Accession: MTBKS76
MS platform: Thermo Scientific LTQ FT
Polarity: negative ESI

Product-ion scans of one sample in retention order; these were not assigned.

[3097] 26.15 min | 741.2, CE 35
723.1   10 / 610.2   23 / 609.1   91 / 592.2   10 / 591.0   46 / 547.2   11 / 475.0   26 / 343.0   21 / 325.0   7 / 302.1   7 / 301.0   59 / 300.0   100 / 271.1   20 / 255.0   11

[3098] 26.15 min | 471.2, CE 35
426.9   14 / 426.1   3 / 424.8   17 / 410.7   4 / 407.0   4 / 402.9   5 / 401.8   4 / 364.9   4 / 305.1   3 / 283.1   4 / 277.0   4 / 249.2   4 / 220.8   100 / 161.0   19

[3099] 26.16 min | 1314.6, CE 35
1268.3   100

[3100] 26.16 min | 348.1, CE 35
305.1   7 / 304.0   100 / 290.9   31 / 280.9   1 / 279.0   2 / 208.0   5 / 207.0   98

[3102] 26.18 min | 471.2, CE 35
427.0   14 / 426.0   5 / 425.1   10 / 424.3   7 / 413.0   4 / 407.0   2 / 403.9   6 / 401.5   3 / 364.5   3 / 303.6   3 / 220.9   100 / 220.3   8 / 161.0   22 / 142.8   3

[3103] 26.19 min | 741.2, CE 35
723.1   10 / 610.1   28 / 609.1   89 / 592.2   10 / 591.1   35 / 547.1   7 / 475.1   20 / 373.1   7 / 343.0   12 / 301.0   64 / 300.0   100 / 299.0   8 / 271.0   16 / 255.0   11

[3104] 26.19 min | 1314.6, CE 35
1268.3   100

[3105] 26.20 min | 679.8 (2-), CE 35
1315.2   5 / 1314.0   13 / 1269.4   21 / 1268.3   45 / 1137.2   2 / 1136.3   2 / 1107.3   2 / 1106.4   2 / 884.4   1 / 660.0   3 / 658.9   4 / 657.9   5 / 656.6   100 / 633.9   1

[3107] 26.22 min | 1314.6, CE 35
1268.2   100

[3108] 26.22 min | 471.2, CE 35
426.9   13 / 424.9   19 / 424.1   7 / 412.6   3 / 403.1   6 / 401.8   3 / 381.2   3 / 379.9   4 / 306.2   3 / 263.2   5 / 220.9   100 / 220.3   13 / 161.0   15 / 149.0   3

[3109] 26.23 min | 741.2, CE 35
723.1   10 / 610.2   23 / 609.1   100 / 592.1   14 / 591.1   55 / 476.2   6 / 475.0   19 / 343.0   24 / 302.1   8 / 301.0   72 / 300.0   95 / 299.1   8 / 273.2   6 / 271.1   18

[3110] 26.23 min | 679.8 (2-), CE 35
1314.8   5 / 1313.8   17 / 1269.5   20 / 1268.3   39 / 1136.4   1 / 1106.3   1 / 659.7   2 / 658.8   3 / 657.8   4 / 656.6   100 / 633.9   1

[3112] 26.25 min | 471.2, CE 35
451.9   2 / 427.9   2 / 427.1   5 / 425.7   3 / 424.7   21 / 410.4   2 / 406.9   3 / 402.8   4 / 306.1   5 / 263.0   3 / 220.9   100 / 202.9   3 / 161.0   18 / 149.1   4

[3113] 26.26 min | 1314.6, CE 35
1268.3   100

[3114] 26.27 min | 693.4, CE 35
675.4   1 / 584.4   1 / 583.3   3 / 572.3   7 / 571.3   22 / 555.2   2 / 531.2   2 / 530.3   31 / 529.3   100 / 408.4   1 / 407.2   6 / 365.4   3

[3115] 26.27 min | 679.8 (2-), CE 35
1315.1   5 / 1314.0   15 / 1269.3   17 / 1268.3   40 / 1136.3   2 / 1107.5   2 / 1106.6   2 / 661.7   1 / 659.8   2 / 658.9   3 / 657.9   5 / 656.6   100 / 633.8   1 / 632.9   2

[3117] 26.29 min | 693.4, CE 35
675.3   2 / 583.2   4 / 572.3   8 / 571.2   23 / 555.2   2 / 531.3   3 / 530.2   29 / 529.2   100 / 449.3   1 / 407.3   5 / 365.2   3

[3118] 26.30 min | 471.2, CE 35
427.0   8 / 424.9   46 / 412.9   5 / 403.3   5 / 402.4   9 / 383.2   8 / 364.6   6 / 306.3   5 / 304.9   6 / 277.2   5 / 263.0   7 / 220.9   100 / 161.0   19 / 149.1   6

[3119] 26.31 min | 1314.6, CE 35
1268.3   100

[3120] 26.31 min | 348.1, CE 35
305.0   5 / 304.0   100 / 290.9   25 / 280.9   2 / 279.0   3 / 208.0   3 / 206.9   91

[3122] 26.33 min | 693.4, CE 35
675.3   2 / 583.2   3 / 572.4   7 / 571.2   20 / 555.3   2 / 531.4   4 / 530.2   32 / 529.3   100 / 408.3   2 / 407.3   5 / 365.3   2

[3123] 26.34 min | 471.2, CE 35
438.2   9 / 427.0   14 / 425.9   8 / 424.9   100 / 424.2   14 / 407.0   12 / 402.5   8 / 383.5   7 / 364.6   12 / 306.2   9 / 305.1   8 / 277.0   8 / 220.8   50 / 160.9   11

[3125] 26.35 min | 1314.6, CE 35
1268.3   100

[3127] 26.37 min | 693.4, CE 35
675.2   1 / 583.3   4 / 572.3   6 / 571.3   23 / 555.3   1 / 531.3   3 / 530.2   28 / 529.3   100 / 407.3   5 / 365.2   3

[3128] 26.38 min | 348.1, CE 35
305.1   7 / 304.0   98 / 290.9   27 / 280.9   1 / 278.8   4 / 208.1   3 / 206.9   100

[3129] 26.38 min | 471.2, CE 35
438.8   7 / 427.1   23 / 425.9   17 / 424.7   100 / 412.8   7 / 407.1   10 / 384.3   8 / 383.2   21 / 364.7   13 / 306.1   18 / 263.1   14 / 221.0   50 / 161.0   10 / 136.9   6

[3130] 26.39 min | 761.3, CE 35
744.2   22 / 738.1   10 / 715.1   100 / 714.4   18 / 713.7   16 / 712.8   8 / 693.2   10 / 691.3   8 / 624.8   9 / 617.1   13 / 583.0   10 / 575.2   10 / 567.2   9 / 538.4   8

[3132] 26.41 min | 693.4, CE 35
675.3   2 / 584.3   2 / 583.2   4 / 572.3   8 / 571.2   22 / 555.1   2 / 531.4   4 / 530.3   32 / 529.3   100 / 449.3   1 / 408.3   1 / 407.2   5 / 365.2   3

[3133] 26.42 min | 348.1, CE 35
320.9   1 / 305.1   9 / 304.0   98 / 290.9   28 / 281.0   2 / 279.0   3 / 208.1   4 / 207.0   100

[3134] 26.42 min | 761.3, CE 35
751.5   42 / 742.7   100 / 741.1   25 / 736.6   22 / 723.3   24 / 715.3   78 / 714.2   87 / 700.2   24 / 697.2   32 / 693.3   31 / 688.2   28 / 618.2   22 / 617.0   32 / 615.3   22

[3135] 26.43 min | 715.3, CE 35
697.1   1 / 671.2   2 / 606.3   1 / 605.3   2 / 595.3   1 / 594.3   6 / 593.2   17 / 577.2   2 / 553.2   5 / 552.3   33 / 551.3   100 / 429.4   1

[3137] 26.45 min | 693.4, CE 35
676.4   1 / 675.2   1 / 584.2   1 / 583.2   5 / 573.3   1 / 572.2   8 / 571.3   20 / 555.3   1 / 531.3   4 / 530.2   31 / 529.2   100 / 449.2   1 / 407.2   5 / 365.3   2

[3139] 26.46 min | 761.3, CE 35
743.2   43 / 742.1   27 / 738.3   63 / 737.5   24 / 715.1   79 / 714.4   100 / 713.3   77 / 693.3   24 / 692.4   74 / 670.3   24 / 637.5   32 / 624.6   28 / 595.1   48 / 386.9   27

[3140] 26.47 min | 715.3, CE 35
697.2   2 / 687.3   2 / 671.0   4 / 605.2   4 / 595.3   2 / 594.2   5 / 593.2   20 / 578.3   1 / 577.3   2 / 553.2   6 / 552.3   29 / 551.3   100 / 471.3   1 / 429.3   2

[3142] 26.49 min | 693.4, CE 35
675.3   1 / 584.3   1 / 583.3   3 / 572.3   8 / 571.3   22 / 556.2   1 / 555.3   1 / 531.3   4 / 530.3   30 / 529.3   100 / 449.2   1 / 407.3   5 / 365.4   3

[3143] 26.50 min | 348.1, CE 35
320.9   1 / 305.2   4 / 304.1   100 / 290.8   29 / 278.9   3 / 208.1   3 / 206.9   95

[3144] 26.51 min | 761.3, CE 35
744.2   28 / 742.7   15 / 741.0   24 / 737.2   25 / 714.6   100 / 713.2   39 / 702.3   17 / 693.3   18 / 654.0   14 / 624.1   18 / 619.0   21 / 599.2   17 / 596.5   17 / 583.2   18

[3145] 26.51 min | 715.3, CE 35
687.4   2 / 671.2   4 / 670.1   2 / 668.8   2 / 667.8   2 / 606.2   2 / 605.3   2 / 595.4   2 / 594.4   7 / 593.3   20 / 577.3   2 / 553.3   5 / 552.2   34 / 551.2   100

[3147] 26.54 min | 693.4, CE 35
675.2   2 / 583.2   3 / 573.4   1 / 572.3   8 / 571.2   20 / 556.4   1 / 555.4   3 / 531.2   4 / 530.3   29 / 529.3   100 / 449.2   1 / 408.3   1 / 407.3   4 / 365.3   3

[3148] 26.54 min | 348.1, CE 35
305.0   5 / 304.0   98 / 291.0   28 / 278.9   3 / 208.1   4 / 207.0   100

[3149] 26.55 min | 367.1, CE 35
323.7   1 / 322.9   10 / 321.8   5 / 320.6   1 / 310.1   1 / 308.0   1 / 193.1   6 / 192.1   5 / 191.0   100 / 172.9   2

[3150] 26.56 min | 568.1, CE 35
537.5   2 / 524.9   1 / 523.4   3 / 522.1   25 / 521.1   100 / 500.7   3 / 499.6   1 / 498.3   1 / 349.0   1 / 347.9   36 / 304.1   6 / 218.9   1 / 207.0   7

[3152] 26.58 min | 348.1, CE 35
320.7   1 / 305.1   5 / 304.0   100 / 290.9   26 / 278.9   2 / 208.0   3 / 207.0   98

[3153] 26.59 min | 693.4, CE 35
647.0   1 / 599.3   2 / 584.3   1 / 583.3   3 / 572.3   6 / 571.3   19 / 556.3   3 / 555.2   6 / 531.3   4 / 530.2   33 / 529.3   100 / 408.2   2 / 407.3   5 / 365.4   2

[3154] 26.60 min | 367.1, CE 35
322.8   8 / 321.9   5 / 320.8   1 / 193.0   6 / 192.1   5 / 191.0   100 / 175.0   1 / 173.1   2

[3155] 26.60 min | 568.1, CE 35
522.1   28 / 521.1   100 / 519.6   1 / 500.9   1 / 404.2   1 / 347.8   26 / 304.0   4 / 207.0   5

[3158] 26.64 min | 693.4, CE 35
675.4   2 / 646.9   2 / 599.4   4 / 584.3   2 / 583.6   3 / 572.3   7 / 571.2   22 / 555.2   8 / 531.3   5 / 530.2   29 / 529.2   100 / 449.2   2 / 407.3   5 / 365.2   3

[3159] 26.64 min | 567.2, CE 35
549.2   1 / 547.3   1 / 523.2   1 / 522.1   3 / 521.1   100 / 519.8   3 / 499.0   1 / 403.1   5 / 347.9   12 / 304.2   2 / 207.1   2

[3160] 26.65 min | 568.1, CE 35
523.0   2 / 522.1   26 / 521.1   100 / 500.8   1 / 498.6   1 / 348.8   1 / 347.8   21 / 304.1   4 / 219.0   1 / 206.9   3

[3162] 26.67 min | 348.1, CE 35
320.9   1 / 305.2   5 / 304.1   100 / 290.8   27 / 278.9   3 / 208.0   3 / 207.0   96

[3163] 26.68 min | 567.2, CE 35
547.7   1 / 523.2   3 / 522.1   4 / 521.1   100 / 520.0   1 / 499.8   1 / 498.7   1 / 403.0   4 / 348.0   12 / 347.4   2 / 304.0   3 / 207.0   3

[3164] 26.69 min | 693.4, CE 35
675.2   2 / 647.3   2 / 646.0   3 / 599.3   8 / 583.3   5 / 572.3   9 / 571.3   20 / 556.2   4 / 555.2   12 / 531.3   3 / 530.3   36 / 529.2   100 / 407.2   3 / 365.3   3

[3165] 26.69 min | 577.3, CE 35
559.9   3 / 531.9   15 / 530.8   21 / 529.9   21 / 516.2   3 / 508.8   4 / 507.9   4 / 492.8   3 / 424.8   3 / 341.8   4 / 340.8   100 / 323.0   6 / 221.0   5 / 178.9   17

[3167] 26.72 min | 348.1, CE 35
321.0   1 / 305.1   5 / 304.0   100 / 290.8   29 / 278.9   3 / 208.1   2 / 207.0   94

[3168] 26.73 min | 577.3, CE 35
531.8   8 / 530.7   36 / 529.3   4 / 507.9   2 / 455.0   2 / 440.4   4 / 367.2   5 / 342.0   9 / 340.8   100 / 323.1   7 / 280.8   4 / 250.6   5 / 221.1   10 / 178.9   23

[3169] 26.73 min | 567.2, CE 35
550.1   1 / 524.4   1 / 523.4   5 / 522.1   4 / 521.1   100 / 519.9   3 / 498.9   4 / 479.5   1 / 465.5   1 / 404.1   2 / 403.2   5 / 347.9   16 / 304.0   4 / 207.1   4

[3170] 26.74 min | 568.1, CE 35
549.1   1 / 539.2   2 / 523.2   8 / 522.0   28 / 521.1   100 / 519.8   2 / 500.9   2 / 499.0   4 / 433.2   2 / 348.9   3 / 347.9   46 / 304.0   9 / 218.9   1 / 207.0   8

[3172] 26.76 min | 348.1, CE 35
305.1   7 / 303.9   94 / 290.8   26 / 280.9   1 / 278.9   3 / 208.0   5 / 206.9   100

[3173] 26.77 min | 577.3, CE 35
531.8   5 / 530.7   24 / 529.9   8 / 509.7   3 / 368.1   4 / 367.2   4 / 341.8   5 / 340.8   100 / 323.1   7 / 280.9   3 / 251.9   2 / 250.9   4 / 220.9   8 / 178.9   24

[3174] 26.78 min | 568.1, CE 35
523.2   9 / 522.2   28 / 521.0   84 / 509.8   3 / 501.0   4 / 500.1   4 / 498.8   4 / 484.7   3 / 430.6   5 / 402.9   3 / 347.9   100 / 304.1   19 / 218.9   6 / 207.0   31
